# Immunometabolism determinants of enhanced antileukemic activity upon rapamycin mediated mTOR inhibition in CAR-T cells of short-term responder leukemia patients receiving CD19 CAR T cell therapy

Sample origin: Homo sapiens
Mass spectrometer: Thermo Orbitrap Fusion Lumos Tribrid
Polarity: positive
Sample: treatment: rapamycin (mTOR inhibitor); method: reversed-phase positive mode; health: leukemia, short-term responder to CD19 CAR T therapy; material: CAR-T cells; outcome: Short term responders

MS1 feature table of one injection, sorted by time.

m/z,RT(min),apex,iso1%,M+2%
365.1054,1.35,8.7e5,12,-
113.9637,1.35,4.3e5,-,-
134.1176,1.35,3.8e5,-,-
137.1324,1.36,5.2e5,-,-
135.9453,1.37,4.3e5,-,-
139.0753,1.37,2.9e5,-,-
144.1019,1.38,3.0e5,-,-
118.9426,1.40,6.9e5,-,-
173.0785,1.40,3.1e5,-,-
153.1274,1.41,1.0e6,-,-
116.9661,1.42,6.6e5,-,-
229.1185,1.42,5.8e5,-,-
120.9661,1.43,1.1e6,-,-
125.9862,1.43,3.8e5,-,-
210.9328,1.43,2.9e5,-,-
113.9637,1.44,1.4e6,-,-
193.9300,1.44,8.7e5,-,-
291.9072,1.44,3.1e5,-,-
137.1325,1.45,5.8e5,-,-
128.0192,1.45,4.4e5,-,-
184.9697,1.45,2.9e5,-,-
238.9279,1.46,6.3e5,-,-
215.9117,1.46,4.8e5,-,-
136.0618,1.46,4.1e5,-,-
196.9325,1.46,4.1e5,-,-
135.9453,1.47,1.3e6,-,-
128.9507,1.47,5.1e5,-,-
141.0910,1.47,3.5e5,-,-
118.9426,1.48,1.3e6,-,-
116.9661,1.48,9.3e5,-,-
125.9862,1.48,5.7e5,-,-
172.9523,1.48,2.9e5,-,-
260.1129,1.49,1.6e6,11,-
157.0107,1.49,1.0e6,-,-
178.9927,1.49,5.0e5,-,-
139.9822,1.50,1.8e6,-,-
107.9504,1.50,3.4e5,-,-
118.9426,1.51,1.4e6,-,-
127.1397,1.51,9.0e5,-,-
146.0924,1.51,8.9e5,-,-
152.0473,1.51,5.4e5,-,-
156.9660,1.51,2.9e5,-,-
135.9453,1.52,1.5e6,-,-
116.9661,1.52,1.0e6,-,-
277.1030,1.52,8.3e5,14,-
125.9866,1.52,6.6e5,-,-
160.1332,1.52,4.2e5,-,-
146.9375,1.52,3.3e5,-,-
156.1019,1.52,3.2e5,-,-
102.9702,1.53,4.1e5,-,-
582.0606,1.53,3.7e5,-,-
191.0485,1.53,3.6e5,-,-
560.0787,1.55,1.2e6,23,-
192.0325,1.56,4.6e5,-,-
652.0528,1.56,3.9e5,-,-
170.0423,1.56,3.5e5,-,-
170.1003,1.57,1.5e6,-,-
251.2657,1.57,4.3e5,-,-
317.2116,1.57,3.7e5,-,-
273.2477,1.57,3.6e5,-,-
127.1333,1.58,1.0e6,-,-
630.0708,1.58,9.6e5,15,-
733.2174,1.58,3.7e5,-,-
121.0397,1.58,3.7e5,-,-
358.0675,1.58,2.9e5,-,-
116.9661,1.59,9.4e5,-,-
608.0890,1.60,4.2e5,26,-
250.0619,1.60,3.9e5,-,-
450.1723,1.61,9.7e5,-,-
369.0070,1.62,6.2e5,-,-
162.0761,1.62,4.8e5,-,-
135.9453,1.63,1.6e6,-,-
186.9563,1.63,1.5e6,-,-
392.0342,1.63,1.2e6,-,-
125.9866,1.63,6.6e5,-,-
189.0735,1.63,5.3e5,-,-
672.1058,1.63,5.2e5,23,-
468.0291,1.63,4.8e5,-,-
490.0109,1.63,3.6e5,-,-
404.0282,1.63,3.0e5,-,-
133.0607,1.63,2.9e5,-,-
118.9426,1.64,2.0e6,-,-
695.1329,1.64,1.7e6,27,-
717.1145,1.64,1.1e6,23,-
446.9873,1.64,7.9e5,19,-
694.0873,1.64,7.3e5,-,-
222.0119,1.64,6.8e5,-,-
128.0191,1.64,6.3e5,17,-
499.9662,1.64,5.9e5,-,-
223.0311,1.64,5.1e5,-,-
428.0082,1.64,4.1e5,-,-
586.1687,1.64,3.8e5,-,-
436.9584,1.64,3.5e5,-,-
374.5256,1.64,3.4e5,72,-
498.9589,1.64,3.4e5,-,-
739.0965,1.64,2.9e5,-,-
116.9662,1.65,1.1e6,-,-
401.9895,1.65,5.8e5,-,-
136.9532,1.65,5.2e5,-,-
437.9660,1.65,4.8e5,-,-
749.0515,1.65,3.4e5,-,-
164.9480,1.65,3.3e5,-,-
386.0262,1.65,3.2e5,-,-
214.0256,1.65,3.0e5,-,-
163.9402,1.66,1.4e6,-,-
144.9612,1.66,3.4e5,-,-
101.0026,1.66,3.2e5,-,-
214.5077,1.66,2.9e5,-,-
118.9426,1.67,1.3e6,-,-
174.1489,1.67,5.0e5,-,-
129.1273,1.67,3.0e5,-,-
269.1726,1.69,1.2e6,-,-
169.0355,1.69,1.0e6,-,-
128.9507,1.69,9.2e5,-,-
242.1839,1.69,9.0e5,12,-
207.9664,1.69,7.5e5,-,-
162.9736,1.69,4.2e5,-,-
491.0137,1.69,3.7e5,-,-
655.1538,1.69,3.7e5,-,-
686.0979,1.69,3.7e5,-,-
139.0754,1.69,3.1e5,-,-
711.1281,1.69,2.9e5,-,-
113.9636,1.70,2.2e6,-,-
262.1286,1.70,1.9e6,13,-
287.1833,1.70,1.6e6,-,-
174.9916,1.70,1.1e6,-,-
158.1176,1.70,1.0e6,-,-
190.9638,1.70,9.5e5,-,-
189.9560,1.70,7.6e5,-,-
542.0681,1.70,7.5e5,22,-
247.1401,1.70,7.5e5,-,-
104.0528,1.70,7.3e5,-,-
157.0351,1.70,5.4e5,-,-
178.9461,1.70,5.0e5,-,-
352.0548,1.70,4.3e5,-,-
231.0977,1.70,4.0e5,-,-
340.0809,1.70,4.0e5,-,-
188.9874,1.70,3.6e5,-,-
291.0644,1.70,3.3e5,-,-
142.9818,1.70,3.3e5,-,-
267.9700,1.70,3.3e5,-,-
307.0835,1.70,3.2e5,-,-
221.0593,1.70,2.9e5,-,-
349.0542,1.71,2.1e6,-,-
159.0138,1.71,9.8e5,15,15
242.9980,1.71,9.0e5,-,-
135.0029,1.71,8.7e5,-,-
152.0706,1.71,7.8e5,-,-
130.9664,1.71,7.7e5,-,-
386.0471,1.71,7.0e5,-,-
140.9871,1.71,6.7e5,-,-
205.0287,1.71,5.7e5,-,-
233.0592,1.71,5.3e5,-,-
205.9873,1.71,5.0e5,-,-
163.1230,1.71,4.8e5,-,-
161.9610,1.71,4.6e5,-,-
133.9660,1.71,4.4e5,-,-
331.9591,1.71,4.4e5,-,-
270.9928,1.71,4.3e5,-,-
324.0138,1.71,4.2e5,-,-
198.0373,1.71,3.8e5,-,-
193.0020,1.71,3.7e5,-,-
279.9875,1.71,3.6e5,-,-
119.0177,1.71,3.4e5,-,-
251.9928,1.71,3.1e5,-,-
176.0555,1.71,2.9e5,-,-
250.0618,1.71,2.9e5,-,-
170.9767,1.72,1.2e6,-,-
230.9827,1.72,7.3e5,-,-
322.9642,1.72,5.7e5,-,-
275.0085,1.72,3.0e5,-,-
128.9507,1.73,1.2e6,-,-
121.0394,1.73,5.0e5,-,-
371.0361,1.73,3.5e5,-,-
132.0366,1.74,6.1e5,-,-
131.0304,1.74,4.7e5,-,-
269.2485,1.74,4.7e5,-,-
296.0129,1.74,3.3e5,-,-
130.0244,1.76,5.5e5,-,-
241.0795,1.76,3.5e5,-,-
118.0862,1.78,1.3e6,-,-
140.0088,1.78,7.1e5,-,-
314.0591,1.78,4.9e5,-,-
113.0202,1.78,4.8e5,-,-
142.0214,1.78,4.2e5,-,-
205.9809,1.78,3.9e5,-,-
223.9915,1.78,3.7e5,-,-
295.0364,1.78,3.3e5,-,-
444.0279,1.78,3.0e5,-,-
179.0489,1.79,2.2e6,6,-
197.0594,1.79,2.1e6,7,-
132.0370,1.79,2.1e6,6,-
292.0054,1.79,2.1e6,10,15
141.0151,1.79,2.0e6,-,-
131.0308,1.79,1.9e6,-,-
235.0154,1.79,1.5e6,8,9
402.0330,1.79,1.3e6,17,-
218.0352,1.79,1.3e6,-,-
151.0539,1.79,1.1e6,-,-
160.0319,1.79,1.0e6,-,-
216.0329,1.79,8.7e5,20,-
437.0753,1.79,8.5e5,17,-
130.0245,1.79,7.5e5,-,-
133.0433,1.79,6.2e5,-,-
210.0609,1.79,6.1e5,-,-
431.0583,1.79,5.7e5,16,14
265.0343,1.79,4.8e5,-,-
147.5254,1.79,4.7e5,-,-
424.0152,1.79,4.5e5,-,-
417.0696,1.79,4.4e5,-,-
129.0182,1.79,4.3e5,-,-
150.0477,1.79,4.1e5,-,-
449.0316,1.79,3.8e5,-,-
213.0797,1.79,3.6e5,-,-
529.0350,1.79,3.3e5,-,-
114.0265,1.79,3.1e5,-,-
627.1100,1.79,2.9e5,-,-
247.0076,1.80,1.8e6,8,-
437.0281,1.80,1.0e6,23,-
303.9581,1.80,6.5e5,-,-
194.1176,1.80,4.7e5,-,-
348.9555,1.80,4.3e5,-,-
281.0117,1.80,3.7e5,-,-
459.0100,1.80,3.4e5,-,-
545.0068,1.80,2.8e5,-,-
123.0553,1.81,8.3e5,-,-
441.9977,1.81,4.4e5,-,-
286.9556,1.81,3.5e5,-,-
459.0572,1.81,2.9e5,-,-
256.9973,1.81,2.9e5,-,-
123.0804,1.84,5.3e5,-,-
122.0964,1.85,3.5e5,-,-
294.1009,1.85,3.1e5,-,-
153.0407,1.86,8.6e5,-,-
312.1114,1.88,5.9e5,-,-
128.9507,1.90,7.8e5,-,-
130.0498,1.90,5.5e5,-,-
470.1437,1.90,3.6e5,24,-
116.9661,1.91,5.9e5,-,-
290.1350,1.93,7.4e5,17,-
193.0681,1.93,4.3e5,23,-
128.9508,1.95,8.4e5,-,-
123.0804,1.96,5.6e5,-,-
129.0522,1.96,5.3e5,-,-
136.0755,1.97,5.0e5,-,-
208.1543,1.98,1.2e6,11,-
123.0439,1.98,4.7e5,-,-
335.0236,1.98,3.7e5,-,-
367.0251,1.99,3.1e5,-,-
259.0925,2.00,1.9e6,10,-
281.0744,2.00,6.1e5,-,-
200.9721,2.00,4.7e5,-,-
271.0012,2.00,4.6e5,-,-
119.0490,2.00,4.1e5,-,-
348.9885,2.00,3.7e5,-,-
174.0138,2.00,3.6e5,-,-
229.9748,2.01,1.3e6,-,-
125.9862,2.01,6.8e5,-,-
274.9723,2.01,6.6e5,-,-
246.9774,2.01,6.2e5,-,-
227.9984,2.01,6.2e5,-,-
260.9724,2.02,2.9e5,-,-
238.9278,2.02,2.8e5,-,-
123.0440,2.03,1.6e6,11,-
147.0441,2.03,1.1e6,11,-
204.0631,2.03,8.4e5,12,-
119.0491,2.04,8.9e5,12,-
137.1325,2.04,5.0e5,-,-
484.1165,2.07,5.5e5,-,-
140.9820,2.07,3.1e5,-,-
125.9862,2.08,7.2e5,-,-
130.9663,2.08,6.4e5,-,-
326.0568,2.08,3.0e5,26,-
308.0820,2.09,2.2e6,26,-
182.9852,2.10,1.7e6,-,-
116.9661,2.10,7.6e5,-,-
635.1407,2.10,6.2e5,31,-
128.0193,2.10,5.1e5,-,-
172.9564,2.10,3.3e5,-,-
190.9931,2.10,3.0e5,-,-
118.0862,2.11,1.4e6,-,-
128.9508,2.11,1.1e6,-,-
130.9664,2.11,6.5e5,-,-
151.0353,2.11,4.5e5,-,-
236.9388,2.11,4.3e5,-,-
405.0096,2.11,3.3e5,-,-
126.1364,2.12,9.1e5,-,-
326.1235,2.14,2.9e5,-,-
344.1339,2.15,6.0e5,-,-
140.9820,2.15,3.4e5,-,-
128.9507,2.17,1.1e6,-,-
116.9661,2.17,7.3e5,-,-
105.0484,2.18,7.5e5,-,-
104.0421,2.18,6.1e5,-,-
202.9968,2.20,1.0e6,-,-
167.0229,2.21,1.5e6,5,-
202.0325,2.21,9.6e5,-,-
381.0344,2.21,5.4e5,-,-
334.0431,2.21,4.5e5,-,-
285.0908,2.21,3.8e5,-,-
244.0234,2.21,3.0e5,-,-
218.0049,2.22,1.7e6,6,12
267.0801,2.22,1.4e6,16,17
289.0751,2.22,6.6e5,9,-
191.0339,2.22,5.9e5,-,-
389.1317,2.22,5.8e5,28,-
298.0227,2.22,4.7e5,-,-
340.0563,2.22,4.6e5,-,-
328.0328,2.22,3.6e5,-,-
339.0486,2.22,3.2e5,-,-
259.0081,2.22,3.0e5,-,-
405.1093,2.23,1.5e6,16,-
105.0484,2.23,1.4e6,-,-
104.0421,2.23,1.1e6,-,-
263.0026,2.23,6.9e5,-,-
145.0410,2.23,6.9e5,-,-
395.9990,2.23,6.3e5,16,-
274.9552,2.23,5.8e5,-,-
344.0275,2.23,5.1e5,-,-
235.0078,2.23,4.7e5,-,-
103.0359,2.23,4.2e5,-,-
429.0895,2.23,3.9e5,20,-
305.0421,2.23,3.6e5,-,-
179.0166,2.23,3.4e5,-,-
333.9989,2.23,3.3e5,-,-
306.0422,2.23,3.3e5,-,-
239.9866,2.24,8.5e5,-,-
221.9761,2.24,5.6e5,-,-
211.9916,2.24,5.5e5,-,-
122.0331,2.24,3.1e5,-,-
322.0769,2.25,1.6e6,12,-
344.0587,2.25,8.0e5,11,-
203.0079,2.25,4.0e5,-,-
181.0261,2.27,1.1e6,19,-
226.0840,2.27,9.7e5,-,-
126.1364,2.28,7.1e5,-,-
343.1470,2.30,5.2e5,17,-
128.9507,2.31,9.2e5,-,-
198.0873,2.33,1.8e6,8,-
118.0862,2.33,1.4e6,-,-
125.9862,2.33,7.3e5,-,-
128.0192,2.33,5.4e5,-,-
137.1325,2.33,4.8e5,-,-
135.9453,2.33,4.2e5,-,-
177.1023,2.33,4.1e5,10,-
130.0079,2.35,3.1e5,-,-
116.9662,2.36,8.7e5,-,-
125.9862,2.36,8.1e5,-,-
135.9453,2.36,5.0e5,-,-
114.9713,2.36,4.3e5,-,-
110.0087,2.36,4.3e5,-,-
238.9278,2.36,2.9e5,-,-
128.9508,2.37,1.1e6,-,-
126.1365,2.38,6.8e5,-,-
128.0193,2.39,6.2e5,-,-
138.9860,2.39,5.3e5,-,-
122.0964,2.39,3.2e5,-,-
388.1096,2.42,7.4e5,35,-
334.1025,2.43,3.0e5,37,-
137.1325,2.47,4.8e5,-,-
128.9508,2.50,1.1e6,-,-
178.1227,2.54,3.0e5,-,-
128.0192,2.55,6.4e5,-,-
118.0862,2.56,1.6e6,-,-
125.9862,2.56,9.8e5,-,-
110.0087,2.56,4.1e5,-,-
268.1041,2.57,8.7e5,11,-
126.1365,2.57,5.1e5,-,-
128.0192,2.61,5.4e5,-,-
156.9660,2.62,4.8e5,-,-
123.0804,2.63,5.1e5,-,-
110.0087,2.64,4.3e5,-,-
130.9665,2.65,7.4e5,-,-
139.9633,2.72,3.7e5,-,-
128.9507,2.73,1.1e6,-,-
138.9860,2.73,5.1e5,-,-
123.0804,2.73,4.8e5,-,-
128.0193,2.74,6.1e5,-,-
116.9662,2.77,1.1e6,-,-
176.0377,2.77,1.1e6,-,-
137.1325,2.80,5.0e5,-,-
167.1630,2.82,4.6e5,-,-
125.9862,2.86,8.5e5,-,-
128.0192,2.87,6.3e5,-,-
294.1550,2.90,1.8e6,13,-
118.9426,2.94,4.7e5,-,-
137.1325,2.95,4.9e5,-,-
130.9664,2.96,7.1e5,-,-
176.9720,2.96,4.1e5,-,-
118.0862,2.99,1.5e6,-,-
128.0192,2.99,6.4e5,-,-
125.9862,3.02,9.2e5,-,-
110.0087,3.02,4.7e5,-,-
125.9862,3.06,9.6e5,-,-
130.9664,3.07,7.1e5,-,-
123.0804,3.07,4.8e5,-,-
128.9507,3.08,1.1e6,-,-
118.9426,3.08,5.2e5,-,-
138.9860,3.08,5.2e5,-,-
137.9869,3.09,5.8e5,-,-
